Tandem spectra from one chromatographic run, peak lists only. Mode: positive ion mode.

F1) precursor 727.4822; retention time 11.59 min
ProductMz = 148.0863,164.0066,368.2811,378.1846,427.2162,528.4515,546.9928,656.0938,685.4298,724.8506,725.1432,725.4612,725.6442,727.4753
Relative = 97,119,88,82,158,91,85,84,113,100,88,597,86,999

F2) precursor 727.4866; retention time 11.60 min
ProductMz = 95.0856,217.1705,220.9944,443.3122,563.4905,661.6183,685.4299,716.1627,724.8975,725.4660,725.5204,725.7790,725.8412,727.4766
Relative = 112,111,115,109,111,120,107,100,101,843,341,160,275,999

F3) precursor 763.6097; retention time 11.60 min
ProductMz = 164.0103,216.9858,219.2219,266.2513,338.2841,467.2892,484.3929,500.4113,604.5414,625.5342,725.4653,727.5052,739.8582,763.6088
Relative = 153,152,88,88,88,114,121,170,114,88,131,114,109,999

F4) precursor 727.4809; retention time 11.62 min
ProductMz = 115.0893,162.9772,164.0083,197.0801,247.2401,286.1479,445.2427,507.2786,685.4506,687.4561,725.4825,725.5530,725.8381,727.4871
Relative = 68,58,71,64,60,60,67,71,58,77,393,117,91,999

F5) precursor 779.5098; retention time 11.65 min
ProductMz = 121.0970,148.0752,355.2244,413.2506,413.2818,414.2618,665.1062,679.3275,711.5211,712.5216,713.4681,714.4177,775.6189,776.6434
Relative = 175,175,162,169,197,214,247,216,999,588,925,230,206,162

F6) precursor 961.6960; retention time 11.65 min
ProductMz = 241.1949,339.1062,341.1570,392.2714,431.3491,532.2627,575.4938,714.4645,720.3563,727.4930,745.1820,959.6770,959.7516,961.6873
Relative = 160,229,142,114,141,128,134,134,116,239,145,222,183,999

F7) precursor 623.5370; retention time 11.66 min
ProductMz = 115.0872,139.0894,209.1956,289.9231,297.2758,341.2731,351.2708,359.3389,414.9740,435.9791,538.3099,558.0132,621.6199,622.0269
Relative = 660,335,190,196,159,210,188,232,206,200,232,168,228,999

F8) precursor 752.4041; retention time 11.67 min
ProductMz = 101.0731,453.2186,565.3387,579.3586,691.4894,692.4907,705.4940,709.3813,710.3778,711.3761,712.3776,713.3748,713.4688,714.4727
Relative = 111,53,139,108,146,84,102,725,498,452,293,98,999,265

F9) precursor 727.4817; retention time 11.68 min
ProductMz = 109.1006,119.0825,163.9310,202.1324,369.3118,413.2715,527.0281,542.3912,581.0273,589.4214,689.5082,725.1581,725.4647,727.4810
Relative = 23,23,22,21,26,25,22,25,21,23,26,49,236,999

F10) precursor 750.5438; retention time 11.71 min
ProductMz = 164.0050,453.2184,565.3397,579.3681,611.4908,691.4872,705.5059,706.5038,709.3837,710.3848,711.3843,711.5129,712.3659,713.4563
Relative = 143,205,259,243,118,144,441,142,999,459,314,137,123,989

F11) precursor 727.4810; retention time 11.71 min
ProductMz = 145.9964,163.9977,269.1836,449.4226,471.2109,563.4764,617.5024,667.4624,668.9265,686.4477,707.5703,725.4609,725.5631,727.4763
Relative = 34,19,20,29,20,22,19,26,22,24,25,177,34,999

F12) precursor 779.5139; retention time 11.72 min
ProductMz = 124.0812,319.2542,376.3560,413.2763,414.2704,429.1748,711.5184,712.5311,712.6125,713.4526,713.6258,714.4465,776.6063,777.5381
Relative = 168,209,188,511,287,188,966,999,238,614,170,275,170,416

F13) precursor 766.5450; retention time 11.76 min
ProductMz = 164.0076,198.9783,236.1514,453.2133,579.3624,580.3688,625.5211,705.5021,725.4901,726.4709,727.4846,728.4795,764.1868,764.6328
Relative = 106,92,118,92,159,82,81,150,160,114,999,427,84,126

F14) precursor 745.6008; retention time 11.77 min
ProductMz = 100.1250,163.1412,195.0041,327.2249,350.2443,437.2008,580.2150,587.7086,658.9313,681.0296,711.5272,741.6243,742.5734,743.8790
Relative = 533,455,999,539,434,628,387,544,460,418,675,555,450,460

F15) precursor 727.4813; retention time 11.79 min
ProductMz = 248.0918,330.2668,413.2724,431.2207,538.2064,563.4988,634.5449,689.4882,706.5734,725.3322,725.4708,725.5544,725.8419,727.4823
Relative = 9,8,11,9,9,9,9,12,10,9,92,13,11,999

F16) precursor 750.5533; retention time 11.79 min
ProductMz = 453.2213,454.2214,563.3341,566.3311,579.3470,580.3564,691.4703,692.4852,705.4918,706.5059,707.4991,711.3652,713.4643,747.5771
Relative = 391,179,175,154,605,279,342,262,766,333,174,153,999,152

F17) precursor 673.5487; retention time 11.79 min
ProductMz = 115.0879,116.0666,124.9370,133.0928,137.0663,377.3133,378.2947,395.3253,413.3359,559.4547,656.5193,670.5979,671.6161,673.5466
Relative = 999,208,106,120,417,161,135,396,131,163,120,145,136,777

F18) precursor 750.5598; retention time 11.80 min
ProductMz = 325.2201,439.2113,453.2124,565.3398,579.3547,580.3616,703.4836,705.4980,706.4967,707.4984,711.4663,713.4698,747.6016,748.5134
Relative = 157,145,195,138,502,272,135,931,350,198,162,999,207,144

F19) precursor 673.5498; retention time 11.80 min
ProductMz = 115.0834,116.0672,137.0636,161.1303,352.3036,354.2835,359.2976,377.3135,395.3283,401.2104,559.4706,559.4939,670.5750,673.5518
Relative = 928,280,431,179,250,271,260,471,183,188,355,262,243,999

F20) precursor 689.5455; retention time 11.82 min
ProductMz = 137.0679,321.2331,373.2759,374.2659,378.3002,391.2899,392.2895,575.4626,576.4617,671.5298,672.5285,673.5153,687.5749,689.5415
Relative = 538,40,58,78,64,371,51,325,90,47,53,50,43,999

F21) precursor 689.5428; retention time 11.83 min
ProductMz = 115.0871,137.0685,138.0705,373.2818,374.2683,378.2979,391.2928,392.2921,395.3285,575.4641,576.4742,672.5430,687.5574,689.5408
Relative = 57,603,54,103,77,77,278,66,92,215,120,64,54,999

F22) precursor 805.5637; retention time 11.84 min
ProductMz = 101.0712,145.0950,167.9951,207.1318,261.1854,311.1811,359.0556,396.2790,504.2352,524.2710,626.9632,711.5543,747.5956,803.9055
Relative = 999,156,102,103,96,126,93,156,100,100,105,109,110,176

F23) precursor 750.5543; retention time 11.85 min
ProductMz = 120.9627,306.2547,453.2180,579.3574,580.3659,705.4999,706.4906,707.5261,711.4666,711.5130,712.5046,713.4647,713.5119,747.4673
Relative = 128,87,261,999,237,767,566,92,207,87,107,386,120,129

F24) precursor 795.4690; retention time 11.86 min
ProductMz = 214.1312,249.0490,289.1093,301.1083,402.0504,557.0607,661.5140,711.5354,727.4791,728.4741,729.4363,730.5938,793.4858,793.5032
Relative = 91,116,157,99,115,95,102,108,999,713,92,101,206,225

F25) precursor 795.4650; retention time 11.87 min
ProductMz = 170.0572,235.9766,247.0859,255.0022,261.1279,489.2399,673.7526,711.5390,713.5314,727.4658,728.4730,729.4665,793.5058,793.6089
Relative = 100,73,85,68,101,74,76,77,72,999,816,207,142,103

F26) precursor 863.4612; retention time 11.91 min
ProductMz = 173.0787,365.3243,439.0804,492.3632,668.5643,669.5723,725.4805,726.4701,727.3876,727.4821,728.4871,729.4777,793.4933,859.6863
Relative = 97,65,84,66,78,64,82,67,92,999,393,165,66,72

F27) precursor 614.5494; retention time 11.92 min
ProductMz = 246.1020,282.2792,283.2583,310.3108,311.3201,327.2100,332.2866,333.3062,398.1913,463.4126,571.5515,611.5098,612.5129,614.5512
Relative = 124,89,119,258,130,139,687,130,108,90,92,140,118,999

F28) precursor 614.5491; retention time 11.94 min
ProductMz = 100.0757,143.0828,178.0036,279.0703,282.2328,283.2771,310.3028,332.2902,333.2996,358.3057,407.3234,465.3073,611.4380,614.5474
Relative = 86,120,85,95,82,75,283,999,131,69,62,76,63,996

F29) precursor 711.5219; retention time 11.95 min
ProductMz = 116.0871,133.0881,137.0694,247.1371,343.2375,344.2282,366.1788,395.3100,413.2737,414.2785,527.3613,541.3929,708.5948,711.5276
Relative = 60,61,82,56,64,57,52,56,637,94,65,64,61,999

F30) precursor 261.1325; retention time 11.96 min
ProductMz = 115.9580,159.0783,162.1307,176.1148,230.8727,233.8986,245.0914,259.2260,261.1313
Relative = 151,45,91,107,114,74,63,102,999

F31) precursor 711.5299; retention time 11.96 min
ProductMz = 115.0889,159.0889,201.0633,249.1617,263.2345,314.1793,413.2754,414.2824,415.2907,527.3693,528.3649,541.3809,675.4930,711.5311
Relative = 77,68,52,55,51,50,464,114,50,64,49,60,59,999

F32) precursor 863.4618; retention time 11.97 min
ProductMz = 115.0856,369.2987,414.2779,487.1990,699.5773,711.5246,711.5447,727.4880,728.4974,729.4743,766.5067,768.5103,848.4414,861.4802
Relative = 68,62,64,86,59,60,71,999,322,124,64,62,63,59

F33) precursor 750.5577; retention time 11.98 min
ProductMz = 303.2278,327.0810,328.0917,413.2627,453.2172,454.2316,579.3627,580.3553,580.4089,613.5168,705.4969,706.4985,707.4998,713.4623
Relative = 80,203,89,78,274,150,727,144,67,74,999,520,229,97

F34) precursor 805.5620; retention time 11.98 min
ProductMz = 101.0710,102.0740,218.1049,247.1298,292.1294,577.5254,667.5513,693.5891,707.4920,735.4905,738.5380,760.5808,773.6075,803.6397
Relative = 999,95,72,78,133,118,98,104,73,103,73,84,73,108

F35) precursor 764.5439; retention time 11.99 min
ProductMz = 164.0132,327.0820,453.2180,454.2339,500.3819,579.3597,580.3612,705.5009,706.5071,707.5269,725.4755,727.4831,728.4886,762.5063
Relative = 66,144,148,63,34,249,128,550,290,42,72,999,65,46

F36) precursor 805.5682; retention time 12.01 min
ProductMz = 101.0718,139.0895,173.0941,186.1034,198.9803,211.1457,237.2878,394.0473,651.4414,736.5204,753.6307,801.5995,803.6111,805.5751
Relative = 999,184,147,156,149,163,145,191,136,131,182,143,150,147

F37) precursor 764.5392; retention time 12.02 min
ProductMz = 327.0745,453.2179,454.2165,500.3971,579.3614,580.3599,611.4938,625.5325,705.5027,706.5055,708.5192,725.4526,727.4842,728.4883
Relative = 120,233,73,42,312,225,40,60,402,269,41,45,999,84

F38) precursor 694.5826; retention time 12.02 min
ProductMz = 115.0572,115.0864,116.0882,137.0639,159.0735,332.2940,377.3110,378.3038,395.3286,396.3146,396.3434,690.5485,691.5348,694.5742
Relative = 173,999,156,232,159,164,862,545,887,160,147,201,351,212

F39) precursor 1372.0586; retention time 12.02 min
ProductMz = 351.3030,352.3018,369.3117,649.5421,665.5664,667.4243,667.5650,668.5695,669.5690,670.5819
Relative = 48,22,33,21,27,29,999,421,105,29

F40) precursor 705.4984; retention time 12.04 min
ProductMz = 115.0858,116.0947,327.0814,374.2773,377.3048,395.3269,453.2205,454.2137,579.3444,579.3931,589.4712,703.4985,703.5550,705.4943
Relative = 391,245,553,217,274,306,999,579,620,314,310,280,549,474

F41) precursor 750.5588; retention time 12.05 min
ProductMz = 164.0050,327.0767,428.2327,453.2182,454.2217,487.2998,579.3561,580.3582,581.3598,705.4931,706.4933,707.5007,712.5206,727.4659
Relative = 59,34,32,190,41,35,547,283,45,999,524,129,70,39

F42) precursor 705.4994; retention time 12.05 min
ProductMz = 137.0681,327.0686,328.0770,387.3082,392.2971,395.3161,453.2113,454.2172,455.2395,563.5140,579.3539,580.3595,696.3480,703.5530
Relative = 585,534,278,170,170,301,797,269,240,174,999,457,166,687

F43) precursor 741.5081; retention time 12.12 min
ProductMz = 120.9677,164.0067,195.0043,308.2967,487.2357,577.5240,589.5400,599.4948,603.5365,604.5223,697.4849,699.4543,739.4902,741.4998
Relative = 140,810,656,128,157,259,212,469,775,215,155,133,202,999

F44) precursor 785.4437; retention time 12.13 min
ProductMz = 125.1081,164.0090,184.0797,195.0015,403.2795,441.2345,727.4904,728.4932,728.8433,740.4888,741.4976,742.5170,783.2388,783.5370
Relative = 89,90,160,117,87,88,999,278,80,208,144,120,119,124

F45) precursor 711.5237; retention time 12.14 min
ProductMz = 138.1321,142.9315,184.8974,343.2258,394.3101,395.3394,396.3211,411.3173,413.2790,414.2828,455.2384,681.5239,709.5804,711.5305
Relative = 100,97,111,190,91,104,150,135,670,175,95,93,112,999

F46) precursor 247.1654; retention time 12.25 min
ProductMz = 108.0652,123.0769,123.9989,124.0880,125.0906,135.0884,148.0861,151.1054,166.1127,178.9686,189.1134,203.1646,204.1470,206.1539
Relative = 176,246,209,999,229,173,966,173,159,135,142,192,173,155

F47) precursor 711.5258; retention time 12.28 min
ProductMz = 116.0927,120.9626,185.1401,308.1436,378.3105,379.3025,404.7507,413.2754,414.2818,441.7935,549.4932,572.4396,708.6066,711.5229
Relative = 200,261,212,202,302,235,178,999,378,204,274,225,233,817

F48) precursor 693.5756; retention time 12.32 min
ProductMz = 115.0859,116.0666,137.0674,159.0777,377.3127,378.3061,379.3196,395.3249,396.3294,549.4822,550.4883,576.4621,690.5534,693.5786
Relative = 999,200,288,126,557,324,174,552,152,252,186,138,434,573

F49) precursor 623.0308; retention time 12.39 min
ProductMz = 289.9467,331.9567,351.9574,391.9727,393.9738,413.9733,415.9731,455.9900,475.9939,477.9909,540.0062,541.0173,558.0136,623.0293
Relative = 78,89,86,76,132,151,159,140,206,428,784,85,393,999

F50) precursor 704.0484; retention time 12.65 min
ProductMz = 250.9358,295.8670,365.1450,390.7905,423.4820,430.3600,430.4260,511.6628,544.9151,596.6461,622.0373,644.0106,645.0206,648.3181
Relative = 75,82,80,86,100,80,86,81,91,76,129,999,141,86

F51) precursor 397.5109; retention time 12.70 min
ProductMz = 115.9577,133.9679,238.0135,262.9318,277.9645,291.9423,311.8727,316.9889,317.9843,337.9878,338.9746,340.1119,343.1742,368.9975
Relative = 999,734,159,167,185,167,196,306,206,332,208,163,170,172

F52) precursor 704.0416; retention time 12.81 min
ProductMz = 178.9848,339.0729,344.8722,361.9019,423.1177,427.9759,439.7706,457.0966,528.9867,622.0455,644.0030,645.0039,650.4787,668.9973
Relative = 135,155,107,115,106,159,142,106,118,118,999,203,110,101

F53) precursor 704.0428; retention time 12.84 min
ProductMz = 298.9002,318.8247,368.0912,388.1747,406.7646,414.9690,438.7904,496.8263,502.7531,532.6637,602.0297,622.0196,644.0095,645.0136
Relative = 68,65,68,106,116,92,91,69,92,65,125,91,999,241

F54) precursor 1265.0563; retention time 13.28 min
ProductMz = 229.0518,573.8234,621.9938,622.0665,641.9037,642.9930,644.0151,644.9945,645.0388,679.7328,744.0161,848.5112,961.6676,1132.6760
Relative = 78,62,67,97,89,92,999,195,120,65,47,74,61,53

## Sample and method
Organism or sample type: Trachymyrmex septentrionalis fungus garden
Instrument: maXis
Extract: DCM:MeOH 2:1
Material: fungus garden
Method: C18 UHPLC, maXis Q-TOF ESI
Study: 20180213 NSF FGA metadata MassIVE
Keywords: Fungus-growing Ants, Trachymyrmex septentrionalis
